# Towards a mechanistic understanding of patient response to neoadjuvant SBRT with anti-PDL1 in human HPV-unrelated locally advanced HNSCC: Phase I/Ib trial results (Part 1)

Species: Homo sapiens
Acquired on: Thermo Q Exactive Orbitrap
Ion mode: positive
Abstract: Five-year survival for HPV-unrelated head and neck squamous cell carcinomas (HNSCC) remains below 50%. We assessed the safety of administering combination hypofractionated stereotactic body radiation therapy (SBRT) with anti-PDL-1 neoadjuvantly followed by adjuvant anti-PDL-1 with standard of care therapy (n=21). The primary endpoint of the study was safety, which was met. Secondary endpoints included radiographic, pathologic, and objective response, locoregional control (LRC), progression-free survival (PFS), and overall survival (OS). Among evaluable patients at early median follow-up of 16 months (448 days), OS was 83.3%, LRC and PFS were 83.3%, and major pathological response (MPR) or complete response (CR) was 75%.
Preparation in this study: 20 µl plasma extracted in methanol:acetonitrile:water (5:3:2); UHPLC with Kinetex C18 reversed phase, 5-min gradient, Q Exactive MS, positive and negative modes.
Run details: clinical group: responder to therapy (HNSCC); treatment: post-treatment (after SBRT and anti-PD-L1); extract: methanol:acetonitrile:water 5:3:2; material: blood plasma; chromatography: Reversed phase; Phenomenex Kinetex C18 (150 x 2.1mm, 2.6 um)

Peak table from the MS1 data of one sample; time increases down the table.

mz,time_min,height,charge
150.055,1.63,2.4e4,-
158.961,1.65,3.2e5,-
148.977,1.65,6.4e4,-
114.972,1.65,5.0e4,-
828.785,1.65,4.1e4,-
201.148,1.65,3.3e4,-
219.966,1.65,2.9e4,-
199.988,1.66,2.5e5,-
139.982,1.66,1.6e5,-
176.972,1.66,1.2e5,-
186.956,1.66,1.1e5,-
171.993,1.66,1.1e5,-
128.951,1.66,1.1e5,-
169.977,1.66,1.1e5,-
137.987,1.66,8.3e4,-
699.863,1.66,7.0e4,-
169.047,1.66,6.8e4,-
121.040,1.66,4.7e4,-
130.966,1.66,4.1e4,-
111.985,1.66,3.8e4,-
218.139,1.66,3.4e4,-
332.206,1.66,3.4e4,-
162.998,1.66,3.3e4,-
374.098,1.66,3.2e4,-
125.043,1.66,2.9e4,-
762.179,1.66,2.8e4,-
227.022,1.66,2.7e4,-
156.077,1.66,2.4e4,-
194.117,1.66,1.1e5,-
126.046,1.66,3.4e4,-
137.071,1.66,3.3e4,-
539.147,1.66,3.2e4,-
174.076,1.67,2.8e4,-
204.967,1.67,2.6e4,-
253.216,1.67,3.2e4,-
406.138,1.68,4.5e4,-
242.011,1.68,3.0e4,-
210.112,1.68,2.9e4,-
211.133,1.68,2.9e4,-
389.111,1.68,3.1e5,-
279.159,1.68,2.9e5,-
135.102,1.68,2.5e5,-
117.091,1.68,1.5e5,-
232.154,1.68,1.1e5,-
315.093,1.68,1.0e5,-
698.728,1.68,1.0e5,-
714.702,1.68,8.5e4,-
299.079,1.68,8.0e4,-
731.703,1.68,7.7e4,-
129.102,1.68,5.6e4,-
233.138,1.68,5.2e4,-
391.284,1.68,4.9e4,-
188.092,1.68,3.1e4,-
157.083,1.69,1.4e5,-
356.383,1.69,9.2e4,-
152.128,1.70,8.5e4,-
539.867,1.70,1.5e5,-
153.055,1.70,5.0e4,-
183.065,1.70,3.9e4,-
172.169,1.70,3.2e4,-
243.099,1.71,2.5e5,-
375.878,1.71,2.1e5,-
355.070,1.71,2.0e5,-
630.193,1.71,1.7e5,1
359.903,1.71,1.4e5,-
641.737,1.71,9.7e4,-
347.379,1.71,8.7e4,-
537.149,1.71,8.7e4,-
70.308,1.71,7.5e4,-
368.393,1.71,7.2e4,-
759.696,1.71,6.4e4,-
612.163,1.71,5.4e4,-
268.978,1.71,4.9e4,-
292.913,1.71,4.9e4,-
359.028,1.71,4.8e4,-
667.175,1.71,4.7e4,-
364.370,1.71,4.2e4,-
299.258,1.71,4.2e4,-
241.074,1.71,3.7e4,-
163.112,1.71,3.6e4,-
179.107,1.71,3.4e4,-
281.247,1.71,2.5e4,-
673.812,1.71,3.2e5,1
318.959,1.71,2.5e5,-
233.055,1.71,2.1e5,-
126.091,1.71,1.1e5,-
687.865,1.71,9.9e4,-
114.064,1.71,8.3e4,-
444.857,1.71,8.2e4,-
673.847,1.71,7.8e4,-
625.760,1.71,7.1e4,-
447.117,1.71,6.4e4,-
125.107,1.71,5.9e4,-
192.054,1.71,4.9e4,-
712.752,1.71,4.3e4,-
357.066,1.71,4.1e4,-
107.071,1.71,4.0e4,-
571.756,1.71,3.3e4,-
167.081,1.71,2.8e4,-
109.029,1.71,2.7e4,-
640.797,1.72,2.4e5,-
633.752,1.72,2.4e5,-
674.833,1.72,1.5e5,-
83.050,1.72,1.2e5,-
237.087,1.72,1.1e5,-
646.799,1.72,9.2e4,-
401.994,1.72,9.0e4,-
120.081,1.72,9.0e4,-
940.631,1.72,6.2e4,-
403.853,1.72,6.0e4,-
782.812,1.72,5.4e4,-
158.154,1.72,5.3e4,-
264.090,1.72,4.8e4,-
85.040,1.72,3.6e4,-
118.065,1.72,3.0e5,-
144.081,1.72,2.8e5,-
256.175,1.72,1.7e5,-
170.060,1.72,1.4e5,-
399.894,1.72,9.5e4,-
261.131,1.72,7.1e4,-
538.146,1.72,6.1e4,-
684.201,1.72,5.5e4,-
164.071,1.72,5.0e4,-
95.061,1.72,4.7e4,-
249.133,1.72,4.5e4,-
376.879,1.72,3.5e4,-
794.841,1.73,3.2e5,-
132.081,1.73,2.6e5,-
702.213,1.73,1.4e5,-
130.065,1.73,1.2e5,-
206.095,1.73,1.0e5,-
117.058,1.73,9.9e4,-
203.091,1.73,9.0e4,-
143.073,1.73,8.9e4,-
520.138,1.73,4.3e4,-
140.034,1.73,4.0e4,-
221.102,1.73,3.0e4,-
480.157,1.73,1.6e5,-
133.086,1.73,1.2e5,-
89.060,1.73,1.1e5,-
254.196,1.73,8.9e4,-
287.149,1.73,7.1e4,-
199.133,1.73,4.7e4,-
142.123,1.73,4.6e4,-
406.138,1.73,4.5e4,-
739.755,1.73,3.9e4,-
283.175,1.74,3.1e5,-
223.117,1.74,2.4e5,-
178.134,1.74,2.1e5,-
245.100,1.74,1.6e5,-
115.076,1.74,1.3e5,-
217.107,1.74,9.7e4,-
99.081,1.74,9.3e4,-
195.113,1.74,7.9e4,-
199.180,1.74,6.2e4,-
179.128,1.74,3.0e5,-
270.191,1.74,2.5e5,-
201.109,1.74,2.3e5,-
533.938,1.74,2.1e5,-
488.878,1.74,2.0e5,-
199.096,1.74,1.6e5,-
327.201,1.74,1.5e5,-
224.185,1.74,1.2e5,-
173.079,1.74,1.0e5,-
111.520,1.74,1.0e5,-
158.118,1.74,9.9e4,-
434.169,1.74,9.7e4,-
143.070,1.74,9.4e4,-
169.977,1.74,9.4e4,-
158.096,1.74,9.3e4,-
236.149,1.74,9.1e4,-
196.154,1.74,8.3e4,-
148.018,1.74,7.9e4,-
143.107,1.74,7.6e4,-
254.123,1.74,7.5e4,-
174.112,1.74,7.5e4,-
143.997,1.74,7.2e4,-
241.104,1.74,6.8e4,-
240.180,1.74,6.6e4,-
149.071,1.74,6.1e4,-
103.076,1.74,5.9e4,-
177.112,1.74,5.4e4,-
214.122,1.74,5.2e4,-
210.112,1.74,5.0e4,-
372.259,1.74,4.6e4,-
122.097,1.74,4.4e4,-
191.128,1.74,4.0e4,-
163.075,1.74,3.9e4,-
186.112,1.74,3.5e4,-
150.091,1.74,3.0e4,-
100.076,1.75,3.5e5,-
125.986,1.75,2.3e5,-
346.009,1.75,2.2e5,-
151.035,1.75,2.1e5,-
102.128,1.75,2.0e5,-
123.041,1.75,1.8e5,-
143.040,1.75,1.7e5,-
247.144,1.75,1.6e5,-
69.046,1.75,1.6e5,-
223.988,1.75,1.6e5,-
215.016,1.75,1.4e5,-
172.956,1.75,1.2e5,-
156.102,1.75,1.2e5,-
242.982,1.75,1.2e5,-
171.034,1.75,1.1e5,-
139.988,1.75,1.1e5,-
195.993,1.75,1.1e5,-
184.986,1.75,1.1e5,-
119.090,1.75,1.1e5,-
582.207,1.75,1.1e5,-
267.144,1.75,1.0e5,-
208.039,1.75,1.0e5,-
124.087,1.75,9.5e4,-
125.096,1.75,9.2e4,-
508.188,1.75,9.2e4,-
167.107,1.75,8.7e4,-
97.992,1.75,8.6e4,-
264.180,1.75,8.3e4,-
100.113,1.75,6.7e4,-
196.017,1.75,6.3e4,-
150.128,1.75,6.2e4,-
125.060,1.75,6.2e4,-
75.101,1.75,6.0e4,-
158.986,1.75,5.9e4,-
177.102,1.75,5.7e4,-
178.991,1.75,5.6e4,-
90.508,1.75,5.5e4,-
213.983,1.75,5.3e4,-
185.023,1.75,5.2e4,-
135.003,1.75,4.9e4,-
94.546,1.75,4.9e4,-
157.086,1.75,4.8e4,-
186.981,1.75,4.6e4,-
168.102,1.75,4.6e4,-
227.983,1.75,4.6e4,-
332.207,1.75,4.5e4,-
190.993,1.75,4.2e4,-
216.123,1.75,4.0e4,-
121.101,1.75,3.9e4,-
187.133,1.75,3.4e4,-
174.128,1.75,3.2e4,-
314.217,1.76,2.7e5,-
81.521,1.76,2.1e5,-
112.018,1.76,1.7e5,-
153.091,1.76,1.7e5,-
297.191,1.76,1.7e5,-
156.991,1.76,1.5e5,-
155.107,1.76,1.4e5,-
159.084,1.76,1.3e5,-
503.891,1.76,1.3e5,-
102.536,1.76,1.2e5,-
173.081,1.76,1.1e5,-
110.522,1.76,9.8e4,-
137.096,1.76,9.4e4,-
199.029,1.76,8.9e4,-
131.534,1.76,8.8e4,-
167.998,1.76,8.6e4,-
183.102,1.76,8.2e4,-
109.023,1.76,8.2e4,-
164.067,1.76,8.0e4,-
173.117,1.76,7.9e4,-
200.128,1.76,7.5e4,-
118.032,1.76,7.4e4,-
161.057,1.76,7.2e4,-
109.522,1.76,5.8e4,-
109.065,1.76,5.4e4,-
160.097,1.76,5.2e4,-
190.107,1.76,5.1e4,-
218.139,1.76,5.1e4,-
162.076,1.76,4.9e4,-
190.050,1.76,4.8e4,-
119.086,1.76,3.8e4,-
97.040,1.76,3.4e4,-
476.306,1.76,1.5e5,-
213.112,1.76,1.4e5,-
197.128,1.76,1.1e5,-
127.075,1.76,1.1e5,-
160.133,1.76,1.0e5,-
82.066,1.76,9.8e4,-
280.154,1.76,9.5e4,-
121.065,1.76,7.1e4,-
95.044,1.76,6.1e4,-
152.995,1.76,5.8e4,-
165.091,1.76,5.4e4,-
177.087,1.76,4.1e4,-
213.148,1.76,3.8e4,-
202.053,1.77,1.1e5,-
237.133,1.77,1.0e5,-
97.065,1.77,9.9e4,-
737.506,1.78,1.9e5,-
340.259,1.78,1.7e5,-
664.259,1.78,1.4e5,-
287.100,1.78,1.1e5,-
201.112,1.78,6.7e4,-
829.696,1.78,3.0e5,-
663.958,1.78,3.0e5,-
141.091,1.78,2.8e5,-
829.821,1.78,2.7e5,-
328.233,1.78,2.4e5,-
829.570,1.78,2.4e5,-
829.944,1.78,2.1e5,-
241.203,1.78,1.9e5,-
231.123,1.78,1.4e5,-
211.115,1.78,1.3e5,-
193.143,1.78,1.0e5,-
447.153,1.79,3.3e5,-
224.080,1.79,2.8e5,-
664.058,1.79,2.5e5,-
737.954,1.79,2.4e5,-
372.259,1.79,2.1e5,-
453.171,1.79,2.0e5,-
300.053,1.79,1.9e5,-
603.690,1.79,1.7e5,-
465.127,1.79,1.4e5,-
171.138,1.79,1.3e5,-
142.086,1.79,1.3e5,-
826.872,1.79,2.3e5,-
603.781,1.79,1.6e5,-
180.065,1.79,1.1e5,-
274.092,1.80,3.1e5,-
237.170,1.80,1.9e5,-
453.343,1.80,1.6e5,-
167.070,1.80,1.4e5,-
292.102,1.80,1.3e5,-
70.066,1.80,1.1e5,-
281.196,1.80,2.1e5,-
204.087,1.80,1.6e5,-
225.089,1.80,1.6e5,-
121.029,1.80,1.5e5,-
186.076,1.80,1.3e5,-
366.139,1.81,1.7e5,-
851.928,1.81,1.7e5,-
249.071,1.81,1.4e5,-
657.234,1.81,1.2e5,-
386.274,1.82,1.7e5,-
213.142,1.82,3.5e5,-
240.180,1.82,2.4e5,-
201.112,1.82,2.3e5,-
430.301,1.82,1.7e5,-
363.237,1.82,1.5e5,-
115.089,1.82,1.3e5,-
139.018,1.83,2.8e5,-
85.066,1.83,2.8e5,-
211.144,1.83,1.8e5,-
346.009,1.83,1.6e5,-
81.521,1.83,1.6e5,-
223.988,1.83,1.5e5,-
98.513,1.83,1.3e5,-
111.520,1.83,1.2e5,-
123.041,1.83,1.2e5,-
151.035,1.83,1.1e5,-
90.527,1.83,1.1e5,-
172.133,1.84,3.0e5,-
181.086,1.84,1.9e5,-
158.118,1.84,1.8e5,-
301.105,1.84,1.7e5,-
196.017,1.84,1.5e5,-
199.096,1.84,1.4e5,-
185.165,1.84,1.3e5,-
183.101,1.84,1.3e5,-
195.102,1.84,1.3e5,-
139.988,1.84,1.1e5,-
200.128,1.84,1.0e5,-
257.168,1.84,7.9e4,-
89.507,1.84,1.6e5,-
117.091,1.84,1.3e5,-
589.792,1.85,2.4e5,-
227.154,1.85,1.9e5,-
109.102,1.85,1.9e5,-
259.117,1.85,1.7e5,-
80.050,1.85,3.4e5,-
74.061,1.85,3.4e5,-
328.061,1.85,3.4e5,-
137.132,1.85,3.1e5,-
555.176,1.85,2.9e5,-
214.144,1.85,2.8e5,-
444.316,1.85,2.8e5,-
464.191,1.85,2.8e5,-
277.102,1.85,2.5e5,-
568.339,1.85,2.5e5,-
251.185,1.85,2.4e5,-
123.117,1.85,2.3e5,-
219.123,1.85,2.2e5,-
400.290,1.85,2.2e5,-
572.766,1.85,2.1e5,-
133.101,1.85,2.1e5,-
96.081,1.85,2.0e5,-
510.236,1.85,1.9e5,-
125.096,1.85,1.9e5,-
137.096,1.85,1.8e5,-
135.080,1.85,1.6e5,-
464.130,1.85,1.6e5,-
86.061,1.85,1.6e5,-
99.045,1.85,1.5e5,-
161.096,1.85,1.5e5,-
116.107,1.85,1.4e5,-
283.263,1.85,1.4e5,-
356.264,1.85,1.4e5,-
225.060,1.85,1.4e5,-
211.133,1.85,1.4e5,-
